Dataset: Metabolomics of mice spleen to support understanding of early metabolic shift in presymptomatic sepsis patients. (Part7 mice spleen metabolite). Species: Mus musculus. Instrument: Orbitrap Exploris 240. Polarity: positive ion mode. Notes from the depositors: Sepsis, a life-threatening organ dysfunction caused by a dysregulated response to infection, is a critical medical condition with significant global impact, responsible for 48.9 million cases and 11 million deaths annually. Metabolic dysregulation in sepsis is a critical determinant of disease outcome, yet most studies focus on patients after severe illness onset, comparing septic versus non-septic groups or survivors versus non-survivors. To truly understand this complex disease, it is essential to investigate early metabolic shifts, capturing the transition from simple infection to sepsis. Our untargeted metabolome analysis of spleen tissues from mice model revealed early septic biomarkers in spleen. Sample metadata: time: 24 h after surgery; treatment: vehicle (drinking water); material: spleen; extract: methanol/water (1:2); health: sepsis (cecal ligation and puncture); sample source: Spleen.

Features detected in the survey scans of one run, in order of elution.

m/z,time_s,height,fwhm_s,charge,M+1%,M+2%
350.327,551,1.7e5,3,-,-,-
572.437,551,1.7e5,7,-,-,-
835.567,551,1.3e5,5,-,-,-
421.223,552,1.2e6,4,1,19,-
416.268,552,1.1e6,3,1,22,-
319.284,552,8.4e5,4,1,20,-
459.179,552,7.9e5,4,1,21,-
326.378,552,4.1e5,3,-,-,-
237.221,552,1.5e5,11,-,-,-
341.266,552,1.3e5,3,-,-,-
308.280,553,5.8e5,8,-,-,-
352.306,553,5.2e5,9,1,28,-
788.036,553,3.5e5,13,-,-,-
387.274,553,2.5e5,5,-,-,-
484.384,553,2.3e5,9,-,-,-
528.410,553,2.2e5,5,-,-,-
709.285,553,2.2e5,11,-,-,-
213.185,553,1.8e5,4,-,-,-
683.294,553,1.6e5,9,-,-,-
291.253,553,1.3e6,9,1,16,-
335.279,553,5.6e5,5,1,22,-
396.332,553,3.7e5,8,-,-,-
440.358,553,2.5e5,9,-,-,-
886.226,554,1.8e5,6,-,-,-
709.135,554,2.8e5,6,-,-,-
886.354,554,2.8e5,6,-,-,-
834.273,554,2.4e5,10,-,-,-
437.374,554,1.7e5,3,-,-,-
115.039,554,1.6e5,13,-,-,-
787.814,555,6.1e5,3,-,-,-
746.510,555,3.8e5,11,-,-,-
746.615,555,3.0e5,5,-,-,-
709.333,555,2.7e5,6,-,-,-
300.290,555,2.0e5,3,-,-,-
709.487,555,1.9e5,5,-,-,-
408.296,555,1.4e5,5,-,-,-
394.280,556,1.5e6,5,1,18,-
787.981,556,7.2e5,6,-,-,-
746.668,556,4.3e5,10,-,-,-
323.200,556,4.3e5,4,-,-,-
95.085,556,4.3e5,5,-,-,-
372.347,556,3.7e5,3,-,-,-
306.264,556,3.4e5,4,-,-,-
746.720,556,3.2e5,8,-,-,-
834.392,556,2.9e5,11,-,-,-
834.511,556,2.8e5,4,-,-,-
746.826,556,2.7e5,9,-,-,-
315.234,556,2.4e5,3,-,-,-
165.164,556,2.1e5,3,-,-,-
226.217,556,1.7e5,4,-,-,-
645.466,556,1.7e5,11,-,-,-
317.248,556,1.7e5,3,-,-,-
377.254,556,1.7e5,3,-,-,-
784.585,556,1.7e5,13,-,-,-
292.248,556,1.5e6,4,1,16,-
318.244,556,5.3e5,4,-,-,-
301.218,556,5.3e5,3,-,-,-
579.404,556,4.9e5,3,-,-,-
787.926,556,4.3e5,9,-,-,-
574.449,556,4.2e5,3,-,-,-
310.238,556,4.0e5,3,-,-,-
109.101,556,4.0e5,5,-,-,-
788.092,556,3.7e5,8,-,-,-
746.403,556,3.6e5,5,-,-,-
787.870,556,3.4e5,5,-,-,-
415.210,556,3.4e5,6,-,-,-
201.185,556,3.1e5,4,-,-,-
834.213,556,2.4e5,8,-,-,-
637.469,556,2.3e5,24,2,96,-
375.146,556,2.2e5,3,-,-,-
468.309,556,2.2e5,3,-,-,-
332.261,556,2.1e5,3,-,-,-
747.774,556,2.0e5,6,-,-,-
394.353,556,2.0e5,3,-,-,-
788.261,556,1.8e5,8,-,-,-
842.092,556,1.8e5,4,-,-,-
203.081,556,1.8e5,31,-,-,-
337.216,556,1.8e5,4,-,-,-
215.201,556,1.7e5,3,-,-,-
237.148,556,1.5e5,5,-,-,-
85.101,556,1.5e5,16,-,-,-
465.249,557,1.1e6,4,1,20,-
487.231,557,1.0e6,4,1,24,-
363.311,557,7.1e5,4,-,-,-
503.205,557,3.8e5,3,-,-,-
385.292,557,3.5e5,4,-,-,-
268.227,558,9.9e5,4,-,-,-
191.179,558,8.5e5,5,-,-,-
233.190,558,3.6e5,5,-,-,-
746.560,558,2.5e5,9,-,-,-
257.248,558,1.3e5,5,-,-,-
373.306,560,6.2e5,4,-,-,-
709.234,560,2.9e5,10,-,-,-
214.216,560,1.5e5,5,-,-,-
407.337,561,1.6e5,3,-,-,-
429.319,562,5.5e5,4,-,-,-
387.274,562,5.5e5,9,1,22,-
531.258,562,4.6e5,4,-,-,-
623.453,564,1.6e5,11,2,69,-
788.090,564,1.4e5,3,-,-,-
253.216,564,1.7e5,7,-,-,-
115.039,564,1.4e5,7,-,-,-
405.285,566,7.8e5,5,1,20,-
397.271,566,7.1e5,10,1,24,-
615.455,566,2.8e5,16,-,-,-
293.172,566,2.5e5,3,-,-,-
473.345,566,2.3e5,3,-,-,-
741.458,566,2.1e5,6,2,76,-
443.241,566,1.5e5,7,-,-,-
341.305,566,1.3e6,10,1,24,-
271.190,566,4.4e5,4,-,-,-
719.445,566,2.8e5,5,2,84,-
390.358,566,2.4e5,10,-,-,-
288.217,566,2.2e5,3,-,-,-
413.251,566,2.0e5,3,-,-,-
376.342,567,1.4e6,10,1,23,-
364.227,567,2.2e5,5,-,-,-
383.304,567,2.1e5,11,-,-,-
402.338,567,1.3e5,10,-,-,-
371.327,568,1.2e6,4,1,21,-
697.432,568,4.9e5,6,2,72,-
344.226,568,3.9e5,8,-,-,-
267.268,568,1.8e5,13,-,-,-
349.181,568,1.3e5,3,-,-,-
675.419,568,7.0e5,6,2,72,-
393.309,568,2.0e5,4,-,-,-
615.957,568,1.7e5,24,-,-,-
653.406,569,9.8e5,6,2,68,-
209.190,569,1.6e5,11,-,-,-
214.216,569,1.3e5,3,-,-,-
592.373,570,1.3e6,4,1,27,-
631.393,570,1.2e6,7,2,78,-
115.039,571,1.4e5,7,-,-,-
601.440,572,2.0e5,12,-,-,-
660.489,572,1.7e5,3,-,-,-
556.442,573,1.3e6,4,1,32,-
107.070,573,1.1e6,5,-,-,-
425.215,573,1.1e6,3,1,20,-
636.399,573,9.3e5,4,1,39,-
258.243,573,9.1e5,6,1,18,-
269.209,573,3.1e5,5,-,-,-
616.462,573,2.6e5,5,-,-,-
264.253,573,2.5e5,4,-,-,-
572.437,573,2.5e5,5,-,-,-
361.222,573,2.2e5,5,-,-,-
329.159,574,8.6e5,3,-,-,-
528.411,574,3.4e5,3,-,-,-
280.225,574,2.6e5,5,-,-,-
484.384,574,3.1e5,4,-,-,-
408.253,574,1.6e5,9,-,-,-
308.280,575,4.6e5,4,-,-,-
433.274,575,4.0e5,9,-,-,-
440.358,575,4.0e5,4,-,-,-
291.253,575,1.2e6,4,1,17,-
680.425,575,7.9e5,4,1,39,-
494.324,575,7.9e5,5,1,26,-
600.468,575,6.0e5,4,1,38,-
396.332,575,3.9e5,4,-,-,-
352.306,575,3.5e5,5,-,-,-
335.279,575,2.9e5,4,-,-,-
284.331,576,6.3e5,6,1,23,-
936.568,576,5.0e5,9,1,65,-
579.426,576,1.6e5,13,2,100,-
330.337,577,5.7e5,4,1,23,-
593.442,577,2.7e5,16,-,-,-
446.775,577,1.3e5,4,-,-,-
285.206,577,1.4e6,4,1,17,-
455.288,577,1.1e6,9,2,52,-
892.542,577,8.5e5,9,1,53,17
724.451,577,4.3e5,4,1,62,-
341.172,577,2.6e5,4,-,-,-
644.495,577,2.5e5,4,-,-,-
320.243,577,1.7e5,5,-,-,-
298.274,577,1.5e5,5,-,-,-
115.039,577,1.5e5,5,-,-,-
280.263,577,1.3e5,6,-,-,-
433.776,578,2.1e5,9,-,-,-
848.516,579,1.1e6,9,1,51,17
768.478,579,1.7e5,3,-,-,-
804.489,579,1.3e6,9,1,50,18
422.311,579,1.2e6,5,1,24,-
452.280,579,2.0e5,10,-,-,-
405.285,580,9.0e5,5,1,23,-
375.290,580,4.8e5,5,2,41,-
387.274,580,2.0e5,5,-,-,-
298.347,580,1.3e5,5,-,-,-
760.463,581,1.3e6,9,1,48,14
231.159,581,7.8e5,5,-,-,-
496.306,581,2.5e5,10,1,34,-
199.133,581,2.4e5,4,-,-,-
139.112,581,2.0e5,5,-,-,-
203.128,581,1.5e6,4,1,11,-
716.437,581,1.3e6,9,1,44,14
185.117,581,9.1e5,5,-,-,-
227.164,581,2.6e5,7,-,-,-
325.178,581,2.4e5,7,-,-,-
593.944,581,1.7e5,19,-,-,-
332.279,581,1.6e5,5,-,-,-
672.411,582,1.0e6,9,1,40,11
397.304,582,4.2e5,4,-,-,-
301.216,582,1.5e5,4,-,-,-
541.335,582,1.4e5,9,-,-,-
628.384,583,7.9e5,9,1,41,-
557.414,583,1.6e5,11,2,71,-
441.330,583,1.4e5,3,-,-,-
318.264,584,5.1e5,7,-,-,-
584.358,585,5.2e5,10,1,39,-
372.347,585,3.5e5,5,1,30,-
394.329,585,2.4e5,3,-,-,-
784.588,585,1.9e5,5,-,-,-
177.112,585,1.9e5,5,-,-,-
540.332,585,3.5e5,9,-,-,-
444.362,585,1.5e5,3,-,-,-
297.242,585,1.4e5,61,-,-,-
343.295,587,2.1e5,9,-,-,-
267.194,588,1.6e5,7,-,-,-
267.268,588,1.3e5,43,-,-,-
406.121,589,2.3e5,4,-,-,-
535.400,589,1.3e5,12,-,-,-
209.190,589,1.7e5,6,-,-,-
571.931,590,1.6e5,24,-,-,-
214.216,592,2.2e5,5,-,-,-
383.141,592,1.6e5,3,-,-,-
301.238,593,1.8e5,3,-,-,-
343.332,595,7.2e5,4,1,25,-
289.237,595,1.9e5,6,-,-,-
311.219,595,1.3e5,5,-,-,-
227.201,595,2.6e5,13,-,-,-
503.822,597,1.3e6,3,-,-,-
507.794,597,4.1e5,5,-,-,-
571.429,597,2.2e5,20,-,-,-
329.211,597,1.9e5,4,-,-,-
243.195,597,1.7e5,7,-,-,-
356.352,597,1.6e5,5,-,-,-
281.912,597,1.3e5,63,-,-,-
285.242,598,3.3e5,9,-,-,-
276.290,598,1.7e5,3,-,-,-
570.421,598,1.3e5,3,-,-,-
568.340,599,4.7e5,4,1,39,-
526.395,599,1.5e5,4,-,-,-
463.131,599,9.8e5,4,1,37,25
480.157,599,3.0e5,3,-,-,-
297.082,599,2.4e5,4,-,-,-
445.120,599,2.3e5,3,-,-,-
223.064,599,2.0e5,4,-,-,-
482.369,599,1.4e5,3,-,-,-
371.101,600,2.8e5,4,-,-,-
566.322,602,2.3e5,4,-,-,-
367.251,603,2.1e5,4,-,-,-
358.241,603,1.7e5,6,-,-,-
400.342,603,1.3e5,5,-,-,-
272.258,603,1.4e6,5,1,15,-
294.240,603,3.0e5,5,-,-,-
353.230,604,3.3e5,9,-,-,-
549.416,606,2.1e5,21,2,71,-
360.362,608,1.8e5,5,-,-,-
281.247,609,1.5e5,172,-,-,-
228.232,610,9.8e5,5,1,17,-
321.240,610,1.4e5,12,-,-,-
250.214,610,1.4e5,3,-,-,-
299.258,612,8.1e5,9,1,19,-
313.274,613,5.0e5,11,1,18,-
261.242,616,5.4e5,4,-,-,-
320.316,616,2.1e5,5,-,-,-
527.403,616,1.7e5,20,-,-,-
303.289,616,1.5e5,5,-,-,-
363.172,617,7.6e5,5,1,26,-
385.154,617,3.9e5,5,-,-,-
394.214,617,1.5e5,3,-,-,-
311.295,618,1.5e5,8,-,-,-
305.269,618,1.4e5,4,-,-,-
283.263,618,3.6e5,168,1,21,-
544.340,621,4.1e5,5,1,36,-
520.339,624,2.7e5,5,-,-,-
364.342,628,5.9e5,5,1,21,-
487.210,628,2.2e5,4,-,-,-
471.236,628,4.2e5,5,1,28,-
444.299,628,3.4e5,5,-,-,-
449.254,628,2.9e5,5,-,-,-
371.101,628,2.4e5,5,-,-,-
347.316,628,1.6e5,5,-,-,-
732.547,631,2.3e5,5,1,41,-
228.232,631,4.4e5,7,1,13,-
688.521,632,3.1e5,5,1,40,-
314.269,632,1.6e5,5,-,-,-
505.390,633,1.3e5,22,-,-,-
644.494,634,4.0e5,7,1,36,-
279.232,634,1.6e5,19,-,-,-
488.325,636,9.1e5,5,1,23,-
408.368,636,6.3e5,5,1,26,-
379.238,636,4.3e5,5,1,30,-
493.281,636,2.8e5,5,-,-,-
250.086,636,2.6e5,5,-,-,-
556.442,637,5.7e5,6,1,31,-
515.262,637,3.4e5,5,-,-,-
241.216,637,1.9e5,5,-,-,-
362.212,637,1.9e5,5,-,-,-
496.340,637,1.7e5,4,-,-,-
531.236,637,1.5e5,3,-,-,-
512.416,637,5.6e5,7,1,34,-
172.133,639,8.7e5,6,1,11,-
194.115,639,6.7e5,6,-,-,-
173.117,639,2.3e5,8,-,-,-
325.235,639,1.3e6,5,1,20,-
303.253,639,5.8e5,5,-,-,-
285.242,639,5.7e5,5,1,19,-
468.390,639,5.4e5,5,1,26,-
188.128,639,2.7e5,6,-,-,-
352.246,639,1.5e5,5,-,-,-
424.363,640,3.1e5,12,-,-,-
749.464,641,1.8e5,5,2,69,-
727.450,642,2.1e5,5,2,80,-
491.309,643,1.3e5,29,-,-,-
532.351,643,7.9e5,5,1,24,-
452.395,643,7.4e5,5,1,27,-
261.221,643,2.0e5,5,-,-,-
559.289,643,1.3e5,4,-,-,-
705.437,644,3.1e5,5,2,74,-
401.337,644,1.9e5,4,-,-,-
683.424,646,3.9e5,5,2,87,-
600.468,647,4.8e5,5,1,37,-
661.411,648,5.1e5,6,2,84,-
639.398,649,6.2e5,6,2,91,-
576.378,650,4.1e5,4,-,-,-
496.421,651,7.0e5,5,1,32,-
617.385,651,8.5e5,6,2,67,-
485.356,652,1.5e5,3,-,-,-
595.372,653,9.5e5,5,2,73,-
368.425,653,3.6e5,69,-,-,-
336.326,653,3.1e5,11,1,31,-
380.337,653,1.5e5,20,-,-,-
672.489,654,1.5e5,10,-,-,-
441.330,655,1.7e5,5,-,-,-
463.343,655,1.4e5,5,2,66,-
573.358,655,1.0e6,6,2,75,-
551.345,657,1.0e6,5,2,61,-
540.447,657,4.2e5,5,1,28,-
620.404,657,2.5e5,5,-,-,-
399.359,658,4.7e5,5,1,23,-
776.573,659,1.8e5,5,-,-,-
529.332,659,8.2e5,6,2,67,-
584.437,659,2.3e5,7,1,34,-
732.547,660,2.8e5,5,1,53,-
492.364,660,1.4e5,7,-,-,-
507.319,661,6.5e5,6,2,65,-
688.521,662,4.8e5,5,1,35,-
540.411,662,2.5e5,5,-,-,-
584.473,662,1.9e5,5,-,-,-
237.221,662,1.6e5,7,-,-,-
253.214,662,6.6e5,5,1,19,-
255.232,662,4.0e5,7,-,-,-
664.426,662,1.5e5,4,-,-,-
952.579,663,2.2e5,7,1,61,-
644.494,664,5.9e5,5,1,36,-
485.306,664,3.8e5,6,1,24,-
496.385,664,2.1e5,7,-,-,-
600.468,666,7.8e5,5,1,33,-
908.552,666,3.2e5,6,1,61,-
496.340,666,2.3e5,5,-,-,-
429.240,666,1.9e5,11,-,-,-
463.293,666,1.5e5,5,-,-,-
413.266,666,1.0e6,11,-,-,-
71.086,666,2.7e5,17,-,-,-
556.442,667,9.1e5,5,1,34,-
312.363,668,1.8e5,9,-,-,-
358.368,668,1.6e5,5,-,-,-
512.416,669,1.1e6,5,1,31,-
864.526,669,4.1e5,6,1,59,-
414.270,670,2.8e5,13,-,-,-
628.464,670,2.3e5,5,1,35,-
820.499,670,4.4e5,6,1,54,-
468.389,671,1.2e6,5,1,30,-
292.285,672,3.5e5,4,-,-,-
584.437,672,2.5e5,5,1,25,-
297.240,672,1.8e5,5,-,-,-
424.363,672,1.2e6,5,1,32,9
637.305,672,2.3e5,6,1,49,-
701.409,672,1.3e5,173,-,-,-
513.321,672,1.3e5,13,-,-,-
512.316,672,1.3e5,4,-,-,-
380.337,673,9.5e5,5,1,24,-
363.311,673,6.1e5,5,1,19,-
776.474,673,4.7e5,6,1,49,-
659.287,673,2.9e5,5,-,-,-
319.284,674,9.4e5,5,1,17,-
336.311,674,6.6e5,5,1,20,-
732.447,676,4.0e5,6,1,48,-
699.267,676,2.8e5,101,-,-,-
269.248,677,3.6e5,7,-,-,-
309.240,678,1.3e5,7,-,-,-
698.264,678,9.2e5,114,-,-,-
688.421,679,3.2e5,7,1,51,-
280.263,679,2.1e5,5,-,-,-
600.368,680,1.6e5,6,-,-,-
426.324,680,1.3e5,7,2,51,-
644.394,680,2.4e5,6,1,56,-
349.238,681,1.9e5,5,-,-,-
691.350,683,1.6e5,14,-,-,-
677.335,684,1.5e6,123,1,34,-
485.811,684,1.4e6,3,-,-,-
